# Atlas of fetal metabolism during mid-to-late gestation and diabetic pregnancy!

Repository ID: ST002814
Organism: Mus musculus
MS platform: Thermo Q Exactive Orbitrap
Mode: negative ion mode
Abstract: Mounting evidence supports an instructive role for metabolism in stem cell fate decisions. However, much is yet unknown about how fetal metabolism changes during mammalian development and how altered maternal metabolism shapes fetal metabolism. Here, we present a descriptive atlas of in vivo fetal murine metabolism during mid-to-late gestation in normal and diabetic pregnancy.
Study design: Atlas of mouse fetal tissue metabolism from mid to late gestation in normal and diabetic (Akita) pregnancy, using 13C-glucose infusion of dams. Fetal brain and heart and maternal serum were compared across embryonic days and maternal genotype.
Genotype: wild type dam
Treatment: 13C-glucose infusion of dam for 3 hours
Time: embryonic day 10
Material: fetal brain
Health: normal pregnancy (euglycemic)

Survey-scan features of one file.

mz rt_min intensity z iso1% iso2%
376.1161 5.66 2.8e5 1 16 -
425.1024 5.66 2.1e5 1 15 -
190.9870 5.66 8.8e4 - - -
182.9546 5.66 6.6e4 - - -
129.0329 5.66 6.6e4 - - -
237.0900 5.66 4.8e4 - - -
116.0666 5.66 4.3e4 - - -
265.0427 5.66 3.7e4 - - -
364.9827 5.66 3.3e4 - - -
364.0818 5.66 3.1e4 - - -
102.0623 5.66 2.5e4 - - -
182.9793 5.66 2.3e4 - - -
215.0459 5.66 2.3e4 - - -
255.0583 5.66 2.1e4 - - -
454.1475 5.66 2.1e4 - - -
397.0630 5.66 2.1e4 - - -
398.0976 5.66 2.0e4 - - -
151.0242 5.71 9.8e4 - - -
150.0402 5.71 6.4e4 - - -
122.9657 5.71 5.3e4 - - -
480.1370 5.71 5.3e4 - - -
239.5651 5.71 4.9e4 - - -
174.9759 5.71 3.4e4 - - -
188.9375 5.71 2.8e4 - - -
105.9341 5.71 2.2e4 - - -
290.0276 5.71 2.2e4 - - -
345.0204 5.71 2.2e4 - - -
272.0171 5.71 2.0e4 - - -
208.0685 5.71 2.0e4 - - -
140.9762 5.71 1.9e4 - - -
166.0597 5.71 1.8e4 - - -
355.0958 5.71 1.7e4 - - -
233.0762 5.77 3.2e5 1 12 -
168.0760 5.77 2.7e5 1 9 -
143.0443 5.77 1.5e5 - - -
171.0758 5.77 5.0e4 - - -
387.0789 5.77 3.9e4 - - -
185.0552 5.77 2.9e4 - - -
166.9556 5.77 2.4e4 - - -
192.0862 5.77 2.4e4 - - -
298.9118 5.77 1.5e4 - - -
105.0175 5.82 2.0e5 - - -
165.0750 5.82 8.6e4 - - -
784.1456 5.82 7.7e4 1 35 -
122.9739 5.82 6.2e4 - - -
226.9947 5.82 5.8e4 - - -
391.5689 5.82 4.4e4 - - -
215.0546 5.82 4.3e4 - - -
632.1694 5.82 3.5e4 - - -
269.0531 5.82 2.7e4 - - -
202.0706 5.82 2.1e4 - - -
125.0337 5.82 1.9e4 - - -
166.0207 5.82 1.8e4 - - -
149.0436 5.87 3.2e5 1 6 -
293.9955 5.87 1.7e5 - - -
179.0333 5.87 1.3e5 - - -
254.0138 5.87 1.3e5 - - -
296.0718 5.87 1.2e5 - - -
114.0405 5.87 1.0e5 - - -
218.0289 5.87 8.8e4 - - -
420.1420 5.87 8.2e4 1 19 -
127.9971 5.87 4.6e4 - - -
283.0767 5.87 4.1e4 - - -
258.9194 5.87 2.6e4 - - -
114.0481 5.87 2.5e4 - - -
342.1320 5.87 2.3e4 - - -
276.9301 5.87 2.3e4 - - -
228.9919 5.87 2.1e4 - - -
308.0110 5.87 2.1e4 - - -
238.0293 5.87 2.0e4 - - -
174.9529 5.87 1.9e4 - - -
254.0688 5.87 1.8e4 - - -
225.0536 5.87 1.6e4 - - -
352.0623 5.87 1.5e4 - - -
172.9561 5.93 2.1e5 - - -
187.1070 5.93 1.9e5 - - -
132.0284 5.93 1.7e5 - - -
189.0024 5.93 1.1e5 - - -
242.0393 5.93 1.0e5 - - -
413.1338 5.93 8.9e4 - - -
128.0084 5.93 8.0e4 - - -
114.0503 5.93 7.4e4 - - -
414.1495 5.93 6.2e4 - - -
145.0600 5.93 5.3e4 - - -
182.9951 5.93 5.1e4 - - -
254.0323 5.93 4.5e4 - - -
114.0867 5.93 4.4e4 - - -
140.9844 5.93 4.3e4 - - -
154.0466 5.93 4.2e4 - - -
235.9520 5.93 3.7e4 - - -
201.0861 5.93 3.2e4 - - -
205.0809 5.93 3.1e4 - - -
114.0706 5.93 3.0e4 - - -
172.0447 5.93 3.0e4 - - -
114.0373 5.93 2.8e4 - - -
336.8966 5.93 2.6e4 - - -
390.9792 5.93 2.5e4 - - -
342.0403 5.93 2.4e4 - - -
173.9558 5.93 2.3e4 - - -
310.1280 5.93 2.1e4 - - -
343.0615 5.93 1.9e4 - - -
112.9862 5.93 1.7e4 - - -
208.9330 5.93 1.7e4 - - -
429.1486 5.93 1.4e4 - - -
354.0298 5.98 2.8e5 1 12 -
170.9951 5.98 2.4e5 - - -
131.0444 5.98 1.8e5 - - -
300.0377 5.98 1.2e5 - - -
405.1018 5.98 9.7e4 - - -
212.0216 5.98 9.0e4 - - -
594.2068 5.98 8.0e4 - - -
215.0908 5.98 7.3e4 - - -
316.9789 5.98 6.4e4 - - -
361.1384 5.98 6.3e4 - - -
180.0905 5.98 5.2e4 - - -
222.0424 5.98 4.9e4 - - -
139.0052 5.98 4.6e4 - - -
312.1184 5.98 4.4e4 - - -
115.0512 5.98 4.3e4 - - -
218.0208 5.98 4.3e4 - - -
354.0810 5.98 4.1e4 - - -
166.0161 5.98 3.9e4 - - -
401.1540 5.98 3.9e4 - - -
317.1098 5.98 3.9e4 - - -
180.0731 5.98 3.7e4 - - -
137.9848 5.98 3.6e4 - - -
223.0707 5.98 3.3e4 - - -
154.9454 5.98 3.2e4 - - -
333.0102 5.98 3.1e4 - - -
117.0656 5.98 3.1e4 - - -
602.2387 5.98 3.0e4 - - -
194.9040 5.98 3.0e4 - - -
184.9872 5.98 2.8e4 - - -
339.0916 5.98 2.6e4 - - -
283.0282 5.98 2.5e4 - - -
305.0096 5.98 2.5e4 - - -
402.0911 5.98 2.4e4 - - -
406.8999 5.98 2.2e4 - - -
369.1095 5.98 2.2e4 - - -
154.0239 5.98 2.1e4 - - -
112.0386 5.98 2.1e4 - - -
243.0857 5.98 2.0e4 - - -
258.1808 5.98 1.8e4 - - -
308.0556 5.98 1.6e4 - - -
277.0848 6.04 1.7e5 1 15 -
88.0387 6.04 1.6e5 - - -
334.9895 6.04 1.4e5 - - -
239.0020 6.04 1.1e5 - - -
399.0940 6.04 9.1e4 - - -
372.0915 6.04 7.1e4 - - -
282.0828 6.04 6.5e4 - - -
140.0004 6.04 5.8e4 - - -
252.0645 6.04 5.3e4 - - -
308.9933 6.04 5.0e4 - - -
114.0576 6.04 4.7e4 - - -
362.1334 6.04 4.1e4 - - -
163.0382 6.04 4.1e4 - - -
152.5327 6.04 3.8e4 - - -
162.0389 6.04 3.8e4 - - -
238.0055 6.04 3.0e4 - - -
241.0926 6.04 2.8e4 - - -
332.1332 6.04 2.7e4 - - -
155.0192 6.04 2.7e4 - - -
114.0628 6.04 2.5e4 - - -
184.9302 6.04 2.4e4 - - -
215.1020 6.04 2.3e4 - - -
276.0529 6.04 2.1e4 - - -
358.1058 6.04 2.1e4 - - -
255.0336 6.04 2.1e4 - - -
272.0598 6.04 2.0e4 - - -
86.0230 6.04 2.0e4 - - -
370.0669 6.04 1.9e4 - - -
155.1059 6.04 1.7e4 - - -
220.0809 6.04 1.6e4 - - -
252.1074 6.09 1.5e5 - - -
229.0465 6.09 1.5e5 - - -
295.0824 6.09 1.4e5 1 14 -
522.2423 6.09 9.3e4 - - -
369.0965 6.09 8.4e4 - - -
211.0377 6.09 6.7e4 - - -
544.2243 6.09 6.5e4 - - -
362.0756 6.09 4.3e4 - - -
336.0584 6.09 4.2e4 - - -
338.0019 6.09 3.0e4 - - -
167.0113 6.09 2.8e4 - - -
175.0231 6.09 2.5e4 - - -
154.0127 6.09 2.3e4 - - -
184.9526 6.09 1.8e4 - - -
157.0124 6.14 1.5e5 1 20 -
327.0549 6.14 1.3e5 1 19 -
363.1517 6.14 1.1e5 - - -
182.9336 6.14 6.8e4 - - -
339.1901 6.14 5.3e4 - - -
552.2563 6.14 5.0e4 - - -
159.0757 6.14 4.9e4 - - -
294.0861 6.14 3.7e4 - - -
304.0785 6.14 3.1e4 - - -
141.0651 6.14 2.0e4 - - -
244.1174 6.14 1.9e4 - - -
135.0447 6.20 1.2e5 - - -
417.1491 6.20 1.1e5 - - -
502.2740 6.20 1.0e5 - - -
356.1180 6.20 5.4e4 - - -
524.2562 6.20 5.0e4 - - -
160.0596 6.20 3.6e4 - - -
166.0327 6.20 3.5e4 - - -
356.0635 6.20 2.9e4 - - -
325.1420 6.20 2.8e4 - - -
500.2948 6.20 2.5e4 - - -
184.9514 6.20 2.4e4 - - -
362.1007 6.25 2.4e5 1 13 -
245.1127 6.25 2.0e5 1 12 -
141.0150 6.25 1.5e5 - - -
99.0434 6.25 1.1e5 - - -
401.1212 6.25 1.0e5 - - -
159.0392 6.25 8.4e4 - - -
113.0226 6.25 8.2e4 - - -
199.1070 6.25 6.8e4 - - -
206.1016 6.25 5.1e4 - - -
90.9696 6.25 4.7e4 - - -
205.0699 6.25 4.3e4 - - -
155.9919 6.25 4.2e4 - - -
135.0384 6.25 3.8e4 - - -
120.0648 6.25 3.6e4 - - -
175.0708 6.25 3.5e4 - - -
290.0671 6.25 3.1e4 - - -
135.0164 6.25 3.0e4 - - -
135.0193 6.25 2.9e4 - - -
309.0445 6.25 2.8e4 - - -
222.0594 6.25 2.7e4 - - -
182.9782 6.25 2.7e4 - - -
105.0539 6.25 2.7e4 - - -
101.0112 6.25 2.6e4 - - -
209.0649 6.25 2.3e4 - - -
132.0648 6.25 2.3e4 - - -
347.0565 6.25 2.1e4 - - -
264.0883 6.25 1.9e4 - - -
258.0731 6.25 1.8e4 - - -
240.1419 6.25 1.5e4 - - -
195.0493 6.25 1.4e4 - - -
262.1282 6.30 2.6e5 1 12 -
103.0019 6.30 2.6e5 - - -
220.1174 6.30 2.5e5 1 9 -
410.1756 6.30 2.5e5 - - -
73.0278 6.30 2.2e5 - - -
158.1168 6.30 1.6e5 - - -
383.1119 6.30 1.6e5 1 24 -
160.0960 6.30 1.4e5 - - -
327.1576 6.30 1.2e5 1 13 -
383.2013 6.30 1.1e5 - - -
203.1020 6.30 1.1e5 - - -
185.0049 6.30 1.0e5 - - -
225.0363 6.30 9.7e4 - - -
83.0121 6.30 9.3e4 - - -
544.3054 6.30 9.2e4 - - -
178.1068 6.30 6.1e4 - - -
406.1805 6.30 5.4e4 - - -
204.0861 6.30 5.2e4 - - -
224.0547 6.30 4.9e4 - - -
160.0229 6.30 4.5e4 - - -
381.2218 6.30 3.8e4 - - -
345.1017 6.30 3.5e4 - - -
334.1965 6.30 3.2e4 - - -
365.1905 6.30 3.0e4 - - -
224.9976 6.30 2.9e4 - - -
195.0732 6.30 2.8e4 - - -
144.1012 6.30 2.2e4 - - -
193.0337 6.30 2.1e4 - - -
182.9446 6.30 2.0e4 - - -
97.0254 6.30 1.8e4 - - -
269.2473 6.30 1.4e4 - - -
111.0182 6.35 2.7e5 1 6 -
236.0760 6.35 2.5e5 - - -
106.9419 6.35 9.1e4 - - -
218.0654 6.35 2.6e4 - - -
74.9921 6.35 1.6e4 - - -
190.0128 6.41 9.4e4 - - -
182.9545 6.41 7.5e4 - - -
400.1073 6.41 7.4e4 - - -
182.9556 6.41 6.4e4 - - -
296.1332 6.41 3.9e4 - - -
299.0715 6.41 3.5e4 - - -
390.0953 6.41 3.2e4 - - -
355.0500 6.41 2.0e4 - - -
370.0978 6.41 1.6e4 - - -
114.9562 6.41 1.6e4 - - -
102.0543 6.46 2.6e5 - - -
303.0565 6.46 2.5e5 - - -
279.0513 6.46 1.9e5 - - -
270.9445 6.46 1.5e5 - - -
272.9424 6.46 1.3e5 - - -
142.9154 6.46 9.2e4 - - -
140.9174 6.46 7.6e4 - - -
323.0771 6.46 6.1e4 - - -
278.0548 6.46 5.8e4 - - -
315.0913 6.46 5.5e4 - - -
183.0288 6.46 4.2e4 - - -
428.1016 6.46 4.1e4 - - -
380.0985 6.46 3.1e4 - - -
258.0551 6.46 2.5e4 - - -
133.0124 6.51 1.8e5 - - -
135.0105 6.51 1.7e5 - - -
96.9569 6.51 1.1e5 - - -
271.0660 6.51 1.1e5 - - -
256.0579 6.51 8.3e4 - - -
201.8003 6.51 7.1e4 - - -
191.0543 6.51 6.2e4 - - -
149.0436 6.57 3.0e5 - - -
378.0955 6.57 3.0e5 - - -
201.0751 6.57 2.7e5 - - -
181.0271 6.57 2.5e5 - - -
137.0323 6.57 1.7e5 - - -
318.0940 6.57 1.6e5 - - -
254.8804 6.57 1.3e5 - - -
254.0317 6.57 1.2e5 - - -
96.9641 6.57 1.1e5 - - -
218.0414 6.57 9.6e4 - - -
209.0684 6.57 8.8e4 - - -
256.0288 6.57 8.5e4 - - -
174.0390 6.57 8.2e4 - - -
334.9895 6.57 7.5e4 - - -
252.0532 6.57 6.4e4 - - -
205.0360 6.57 6.2e4 - - -
303.0001 6.57 5.9e4 - - -
230.0704 6.57 5.2e4 - - -
168.0166 6.57 5.2e4 - - -
253.0178 6.57 5.1e4 - - -
185.0203 6.57 4.5e4 - - -
161.0549 6.57 3.8e4 - - -
138.8735 6.62 3.2e5 - - -
286.9104 6.62 3.1e5 - - -
136.8757 6.62 2.7e5 - - -
197.0203 6.62 2.7e5 - - -
127.0243 6.62 2.2e5 - - -
96.9570 6.62 2.1e5 - - -
238.0056 6.62 1.4e5 - - -
411.0803 6.62 1.3e5 - - -
294.9918 6.62 1.3e5 - - -
221.0510 6.62 1.3e5 - - -
242.0205 6.62 1.1e5 - - -
316.9791 6.62 1.1e5 - - -
282.1178 6.62 1.1e5 - - -
140.8707 6.62 1.0e5 - - -
269.0127 6.62 1.0e5 - - -
240.0225 6.62 9.7e4 - - -
200.0546 6.62 9.2e4 - - -
232.9231 6.62 8.8e4 - - -
283.0282 6.62 8.7e4 - - -
289.0679 6.62 8.6e4 - - -
212.0547 6.62 8.0e4 - - -
178.0703 6.62 7.4e4 - - -
406.1265 6.62 7.3e4 - - -
292.0036 6.62 7.0e4 - - -
232.0497 6.62 6.9e4 - - -
191.0655 6.62 6.6e4 - - -
291.0643 6.62 6.0e4 - - -
188.0660 6.62 5.8e4 - - -
290.0055 6.62 5.4e4 - - -
234.0466 6.62 4.7e4 - - -
372.1387 6.62 4.7e4 - - -
98.9685 6.62 4.7e4 - - -
254.6962 6.62 4.0e4 - - -
232.0676 6.62 3.7e4 - - -
232.0923 6.62 3.3e4 - - -
96.9204 6.67 1.8e5 - - -
329.9206 6.67 1.7e5 - - -
205.0734 6.67 1.6e5 - - -
162.8405 6.67 1.2e5 - - -
164.8376 6.67 1.2e5 - - -
258.9194 6.67 1.0e5 - - -
96.9934 6.67 9.9e4 - - -
96.9425 6.67 8.9e4 - - -
330.0590 6.67 6.7e4 - - -
227.1020 6.67 5.3e4 - - -
403.5530 6.67 4.6e4 - - -
808.1146 6.67 4.5e4 - - -
152.0465 6.67 3.1e4 - - -
132.8846 6.73 2.3e5 - - -
96.9794 6.73 2.3e5 - - -
96.9647 6.73 1.8e5 - - -
146.8648 6.73 1.6e5 - - -
144.8677 6.73 1.5e5 - - -
98.9546 6.73 9.7e4 - - -
140.9740 6.73 9.6e4 - - -
572.0769 6.73 7.5e4 - - -
344.0379 6.73 4.3e4 - - -
198.8069 6.73 2.6e4 - - -
198.9525 6.77 3.2e5 - - -
196.0630 6.77 2.5e5 - - -
70.9444 6.77 2.1e5 - - -
254.9371 6.77 2.1e5 - - -
118.0439 6.77 1.9e5 - - -
218.9391 6.77 1.9e5 - - -
132.0648 6.77 1.8e5 - - -
132.9445 6.77 1.4e5 - - -
220.9362 6.77 1.4e5 - - -
234.9294 6.77 1.3e5 - - -
346.8890 6.77 1.2e5 - - -
251.9437 6.77 1.2e5 - - -
74.9385 6.77 1.0e5 - - -
